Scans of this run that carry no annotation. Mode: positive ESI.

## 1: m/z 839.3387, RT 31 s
| m/z | rel. int. |
|---|---|
| 839.340 | 12 |
| 453.166 | 100 |
| 425.135 | 40 |

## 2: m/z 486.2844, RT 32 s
| m/z | rel. int. |
|---|---|
| 486.283 | 65 |
| 477.837 | 19 |
| 469.336 | 100 |
| 451.342 | 4 |
| 451.282 | 4 |
| 387.181 | 17 |
| 293.196 | 5 |
| 291.215 | 4 |
| 249.168 | 4 |
| 247.191 | 4 |
| 217.185 | 4 |
| 203.165 | 15 |
| 191.128 | 7 |
| 189.148 | 11 |
| 177.112 | 8 |
| 159.138 | 13 |
| 147.102 | 7 |
| 145.122 | 16 |
| 133.087 | 10 |
| 131.109 | 4 |
| 115.114 | 4 |
| 105.071 | 4 |
| 103.077 | 5 |
| 101.097 | 8 |
| 100.113 | 55 |
| 89.062 | 17 |
| 83.088 | 6 |
| 59.052 | 7 |

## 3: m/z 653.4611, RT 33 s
| m/z | rel. int. |
|---|---|
| 653.460 | 100 |
| 645.460 | 3 |
| 644.946 | 9 |
| 453.167 | 5 |
| 437.194 | 3 |
| 409.166 | 1 |
| 235.158 | 1 |
| 203.165 | 2 |
| 189.147 | 2 |
| 177.112 | 2 |
| 159.138 | 3 |
| 147.101 | 2 |
| 145.122 | 3 |
| 133.085 | 3 |
| 101.095 | 1 |
| 89.061 | 3 |
| 59.052 | 2 |

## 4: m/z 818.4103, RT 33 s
| m/z | rel. int. |
|---|---|
| 818.411 | 22 |
| 432.239 | 48 |
| 415.212 | 100 |
| 404.207 | 15 |
| 397.200 | 2 |
| 387.181 | 28 |
| 295.117 | 2 |
| 281.138 | 7 |
| 267.124 | 2 |
| 135.080 | 3 |
| 119.086 | 11 |
| 105.070 | 1 |

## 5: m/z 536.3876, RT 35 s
| m/z | rel. int. |
|---|---|
| 536.388 | 100 |
| 534.685 | 1 |
| 527.878 | 19 |
| 518.328 | 6 |
| 501.327 | 6 |
| 500.328 | 3 |
| 454.169 | 33 |
| 453.176 | 2 |
| 329.742 | 2 |
| 307.732 | 2 |
| 291.215 | 1 |
| 285.718 | 2 |
| 247.193 | 2 |
| 205.143 | 2 |
| 203.163 | 3 |
| 191.128 | 3 |
| 189.151 | 2 |
| 184.074 | 1 |
| 177.110 | 2 |
| 161.120 | 1 |
| 159.138 | 4 |
| 147.101 | 2 |
| 145.122 | 3 |
| 133.088 | 3 |
| 103.076 | 1 |
| 101.097 | 2 |
| 89.062 | 4 |
| 59.053 | 2 |

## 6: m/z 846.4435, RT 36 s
| m/z | rel. int. |
|---|---|
| 846.438 | 16 |
| 432.237 | 46 |
| 415.210 | 100 |
| 413.892 | 1 |
| 397.202 | 4 |
| 295.119 | 4 |
| 281.140 | 13 |
| 147.066 | 1 |
| 135.082 | 6 |
| 119.087 | 14 |

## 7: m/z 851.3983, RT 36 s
| m/z | rel. int. |
|---|---|
| 851.393 | 20 |
| 437.192 | 100 |

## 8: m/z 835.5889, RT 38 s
| m/z | rel. int. |
|---|---|
| 835.577 | 100 |
| 832.916 | 1 |
| 832.825 | 1 |
| 827.072 | 1 |
| 827.020 | 1 |
| 818.538 | 1 |
| 663.255 | 2 |
| 453.166 | 4 |
| 437.196 | 3 |
| 433.236 | 1 |
| 432.232 | 1 |
| 421.219 | 42 |
| 420.216 | 1 |
| 415.201 | 1 |
| 235.148 | 1 |
| 203.163 | 1 |
| 191.133 | 1 |
| 189.149 | 1 |
| 177.111 | 1 |
| 159.140 | 1 |
| 147.102 | 1 |
| 145.123 | 1 |
| 133.089 | 1 |
| 89.063 | 1 |

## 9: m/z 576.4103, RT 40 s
| m/z | rel. int. |
|---|---|
| 567.865 | 2 |
| 559.379 | 48 |
| 541.371 | 100 |
| 455.298 | 20 |
| 371.277 | 3 |
| 343.246 | 6 |
| 285.207 | 12 |
| 267.194 | 1 |
| 257.174 | 11 |
| 239.166 | 1 |
| 199.132 | 3 |
| 171.101 | 3 |
| 162.112 | 4 |
| 153.126 | 1 |

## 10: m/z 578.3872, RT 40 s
| m/z | rel. int. |
|---|---|
| 578.392 | 66 |
| 572.719 | 1 |
| 561.381 | 4 |
| 543.353 | 100 |
| 485.309 | 22 |
| 457.284 | 4 |
| 427.267 | 3 |
| 409.254 | 1 |
| 399.235 | 2 |
| 315.216 | 13 |
| 297.207 | 2 |
| 287.184 | 9 |
| 257.173 | 3 |
| 229.143 | 6 |
| 211.134 | 2 |
| 171.100 | 4 |
| 125.097 | 1 |

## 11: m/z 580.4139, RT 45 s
| m/z | rel. int. |
|---|---|
| 580.415 | 100 |
| 578.565 | 1 |
| 572.405 | 3 |
| 571.902 | 15 |
| 545.359 | 11 |
| 487.318 | 2 |
| 486.310 | 1 |
| 293.196 | 1 |
| 278.705 | 1 |
| 249.170 | 1 |
| 247.190 | 1 |
| 235.157 | 1 |
| 217.182 | 1 |
| 205.144 | 1 |
| 203.165 | 3 |
| 191.129 | 2 |
| 189.149 | 2 |
| 177.112 | 2 |
| 175.135 | 1 |
| 159.138 | 4 |
| 147.101 | 2 |
| 145.122 | 4 |
| 133.087 | 3 |
| 131.107 | 1 |
| 103.077 | 1 |
| 101.098 | 2 |
| 89.062 | 4 |
| 59.052 | 2 |

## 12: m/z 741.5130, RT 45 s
| m/z | rel. int. |
|---|---|
| 741.513 | 100 |
| 739.140 | 1 |
| 733.505 | 1 |
| 733.004 | 3 |
| 724.467 | 1 |
| 644.485 | 1 |
| 453.162 | 1 |
| 421.218 | 14 |
| 415.209 | 1 |
| 327.251 | 1 |
| 327.188 | 1 |
| 293.197 | 1 |
| 287.149 | 1 |
| 235.152 | 1 |
| 203.164 | 1 |
| 191.128 | 1 |
| 189.146 | 1 |
| 177.112 | 1 |
| 159.138 | 2 |
| 147.101 | 1 |
| 145.122 | 1 |
| 133.087 | 2 |
| 131.109 | 1 |
| 101.099 | 1 |
| 89.062 | 1 |
| 59.053 | 1 |

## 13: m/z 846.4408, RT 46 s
| m/z | rel. int. |
|---|---|
| 846.442 | 12 |
| 432.239 | 31 |
| 415.211 | 100 |
| 397.202 | 3 |
| 295.118 | 2 |
| 281.139 | 11 |
| 135.082 | 4 |
| 119.087 | 13 |

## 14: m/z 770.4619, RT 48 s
| m/z | rel. int. |
|---|---|
| 770.462 | 84 |
| 415.209 | 7 |
| 339.232 | 100 |
| 283.168 | 24 |
| 119.086 | 1 |

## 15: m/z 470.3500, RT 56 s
| m/z | rel. int. |
|---|---|
| 470.354 | 100 |
| 461.839 | 36 |
| 453.344 | 21 |
| 435.348 | 7 |
| 429.143 | 3 |
| 417.340 | 7 |
| 412.288 | 2 |
| 399.324 | 2 |
| 389.345 | 9 |
| 339.232 | 2 |
| 327.205 | 3 |
| 235.157 | 2 |
| 217.181 | 2 |
| 203.162 | 3 |
| 191.131 | 3 |
| 177.115 | 2 |
| 173.156 | 2 |
| 161.117 | 2 |
| 159.140 | 4 |
| 147.102 | 4 |
| 145.122 | 2 |
| 133.086 | 4 |
| 115.111 | 2 |
| 103.077 | 2 |
| 101.095 | 2 |
| 89.063 | 4 |
| 74.099 | 2 |
| 59.053 | 6 |

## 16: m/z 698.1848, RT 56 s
| m/z | rel. int. |
|---|---|
| 698.179 | 54 |
| 656.168 | 9 |
| 638.158 | 100 |
| 594.164 | 22 |
| 521.139 | 13 |
| 498.155 | 3 |
| 339.237 | 1 |

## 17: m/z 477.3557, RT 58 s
| m/z | rel. int. |
|---|---|
| 477.358 | 100 |
| 468.845 | 51 |
| 460.289 | 6 |
| 460.263 | 3 |
| 460.208 | 6 |
| 459.270 | 5 |
| 442.263 | 3 |
| 441.376 | 8 |
| 423.327 | 5 |
| 363.306 | 3 |
| 336.259 | 5 |
| 292.169 | 5 |
| 291.162 | 3 |
| 261.120 | 4 |
| 232.104 | 4 |
| 231.104 | 4 |
| 186.098 | 4 |
| 185.090 | 4 |
| 161.115 | 4 |
| 159.138 | 6 |
| 147.102 | 7 |
| 134.063 | 4 |
| 133.070 | 4 |
| 119.084 | 4 |
| 103.075 | 5 |
| 89.062 | 4 |
| 87.079 | 3 |
| 59.050 | 6 |

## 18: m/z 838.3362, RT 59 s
| m/z | rel. int. |
|---|---|
| 838.335 | 100 |
| 656.168 | 10 |
| 638.157 | 91 |
| 616.192 | 1 |
| 594.164 | 13 |
| 521.138 | 6 |
| 498.144 | 1 |
| 454.172 | 1 |

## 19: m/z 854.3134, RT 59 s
| m/z | rel. int. |
|---|---|
| 854.305 | 100 |
| 794.283 | 2 |
| 794.057 | 2 |
| 672.140 | 8 |
| 654.127 | 67 |
| 616.187 | 1 |
| 610.143 | 15 |
| 595.095 | 2 |
| 566.131 | 1 |
| 558.343 | 1 |
| 537.124 | 1 |
| 537.100 | 1 |
| 487.320 | 1 |
| 293.200 | 1 |
| 133.086 | 2 |
| 87.049 | 1 |

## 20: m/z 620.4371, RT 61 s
| m/z | rel. int. |
|---|---|
| 620.434 | 55 |
| 603.408 | 21 |
| 585.398 | 100 |
| 527.358 | 12 |
| 499.325 | 30 |
| 441.281 | 3 |
| 413.252 | 4 |
| 357.265 | 2 |
| 343.249 | 7 |
| 329.231 | 10 |
| 321.241 | 1 |
| 315.214 | 7 |
| 271.192 | 3 |
| 257.174 | 4 |
| 243.157 | 2 |
| 229.142 | 1 |
| 185.118 | 1 |
| 171.101 | 2 |
| 157.085 | 2 |

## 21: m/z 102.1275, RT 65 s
| m/z | rel. int. |
|---|---|
| 102.129 | 80 |
| 74.098 | 6 |
| 72.086 | 2 |
| 60.085 | 11 |
| 60.048 | 100 |
| 58.069 | 8 |
| 57.075 | 1 |
| 53.007 | 1 |

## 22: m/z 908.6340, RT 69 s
| m/z | rel. int. |
|---|---|
| 908.631 | 100 |
| 905.732 | 2 |
| 900.138 | 1 |
| 723.438 | 1 |
| 644.457 | 1 |
| 616.195 | 1 |
| 602.416 | 1 |
| 494.320 | 1 |
| 490.290 | 1 |
| 381.243 | 1 |
| 307.211 | 1 |
| 265.163 | 1 |
| 203.166 | 2 |
| 191.126 | 1 |
| 159.139 | 1 |
| 147.102 | 1 |
| 133.087 | 2 |
| 89.058 | 1 |

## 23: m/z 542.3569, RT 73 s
| m/z | rel. int. |
|---|---|
| 525.396 | 5 |
| 525.178 | 7 |
| 483.246 | 100 |
| 371.225 | 7 |
| 359.257 | 5 |
| 337.273 | 27 |
| 309.168 | 2 |
| 249.112 | 5 |
| 231.103 | 3 |
| 146.982 | 22 |
| 133.085 | 3 |
| 133.064 | 2 |
| 100.113 | 5 |
| 86.096 | 2 |

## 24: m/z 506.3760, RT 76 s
| m/z | rel. int. |
|---|---|
| 506.377 | 100 |
| 498.369 | 6 |
| 497.864 | 43 |
| 489.184 | 3 |
| 479.377 | 3 |
| 471.350 | 7 |
| 365.271 | 3 |
| 365.256 | 3 |
| 363.281 | 4 |
| 351.241 | 2 |
| 337.266 | 2 |
| 277.199 | 2 |
| 217.174 | 2 |
| 205.144 | 4 |
| 203.162 | 4 |
| 189.149 | 3 |
| 173.156 | 4 |
| 159.136 | 11 |
| 147.100 | 4 |
| 145.122 | 3 |
| 133.086 | 4 |
| 131.106 | 2 |
| 115.114 | 4 |
| 103.075 | 4 |
| 101.098 | 2 |
| 89.061 | 3 |
| 87.085 | 2 |
| 59.053 | 8 |

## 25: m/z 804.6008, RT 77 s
| m/z | rel. int. |
|---|---|
| 804.597 | 100 |
| 787.519 | 13 |
| 769.507 | 33 |
| 683.437 | 6 |
| 599.411 | 1 |
| 542.322 | 1 |
| 513.340 | 10 |
| 427.268 | 4 |
| 343.248 | 3 |
| 275.221 | 1 |
| 257.173 | 2 |
| 221.152 | 1 |
| 217.179 | 1 |
| 203.164 | 1 |
| 173.154 | 1 |
| 171.101 | 1 |
| 159.137 | 1 |

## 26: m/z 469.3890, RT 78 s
| m/z | rel. int. |
|---|---|
| 469.386 | 100 |
| 451.383 | 9 |
| 433.366 | 58 |
| 415.353 | 62 |
| 409.214 | 1 |
| 405.370 | 4 |
| 397.344 | 7 |
| 391.358 | 2 |
| 367.358 | 6 |
| 349.347 | 4 |
| 333.276 | 1 |
| 331.337 | 3 |
| 331.262 | 1 |
| 309.243 | 2 |
| 291.232 | 7 |
| 283.173 | 2 |
| 281.247 | 2 |
| 263.243 | 3 |
| 245.225 | 2 |
| 207.177 | 2 |
| 201.156 | 1 |
| 193.156 | 2 |
| 161.131 | 2 |
| 151.112 | 2 |
| 147.118 | 2 |
| 145.097 | 2 |
| 133.100 | 2 |
| 123.117 | 2 |

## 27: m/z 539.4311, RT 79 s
| m/z | rel. int. |
|---|---|
| 539.431 | 57 |
| 522.432 | 21 |
| 521.418 | 100 |
| 504.410 | 63 |
| 503.427 | 11 |
| 503.406 | 32 |
| 502.321 | 8 |
| 486.411 | 10 |
| 486.381 | 5 |
| 485.401 | 5 |
| 468.394 | 12 |
| 467.369 | 7 |
| 455.188 | 13 |
| 408.326 | 6 |
| 407.314 | 8 |
| 405.366 | 5 |
| 393.378 | 6 |
| 391.366 | 4 |
| 391.355 | 6 |
| 379.292 | 5 |
| 375.366 | 4 |
| 374.305 | 6 |
| 371.297 | 5 |
| 343.264 | 5 |
| 340.309 | 4 |
| 235.166 | 4 |
| 227.181 | 4 |
| 104.106 | 5 |

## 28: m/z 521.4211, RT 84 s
| m/z | rel. int. |
|---|---|
| 519.677 | 3 |
| 503.407 | 3 |
| 503.331 | 58 |
| 444.259 | 3 |
| 338.276 | 4 |
| 258.108 | 3 |
| 185.076 | 30 |
| 184.073 | 100 |
| 166.062 | 2 |
| 124.999 | 6 |
| 105.110 | 7 |
| 104.108 | 24 |
| 86.097 | 4 |

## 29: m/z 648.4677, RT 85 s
| m/z | rel. int. |
|---|---|
| 648.465 | 90 |
| 631.441 | 30 |
| 631.200 | 2 |
| 628.374 | 2 |
| 613.427 | 100 |
| 588.356 | 1 |
| 527.356 | 47 |
| 485.321 | 2 |
| 441.283 | 8 |
| 423.269 | 2 |
| 371.273 | 1 |
| 357.261 | 13 |
| 343.249 | 16 |
| 315.219 | 1 |
| 271.189 | 7 |
| 257.176 | 6 |
| 253.174 | 2 |
| 239.164 | 1 |
| 235.169 | 1 |
| 221.155 | 1 |
| 185.118 | 3 |
| 171.102 | 3 |

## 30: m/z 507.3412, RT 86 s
| m/z | rel. int. |
|---|---|
| 507.335 | 100 |
| 490.227 | 14 |
| 370.172 | 1 |
| 366.271 | 4 |
| 327.179 | 1 |
| 319.188 | 1 |
| 267.161 | 1 |
| 250.119 | 1 |
| 249.112 | 1 |
| 106.074 | 1 |
| 105.071 | 2 |

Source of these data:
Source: Homo sapiens
This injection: clinical group: Sudden Infant Death Syndrome; material: postmortem serum; method: positive mode
Title: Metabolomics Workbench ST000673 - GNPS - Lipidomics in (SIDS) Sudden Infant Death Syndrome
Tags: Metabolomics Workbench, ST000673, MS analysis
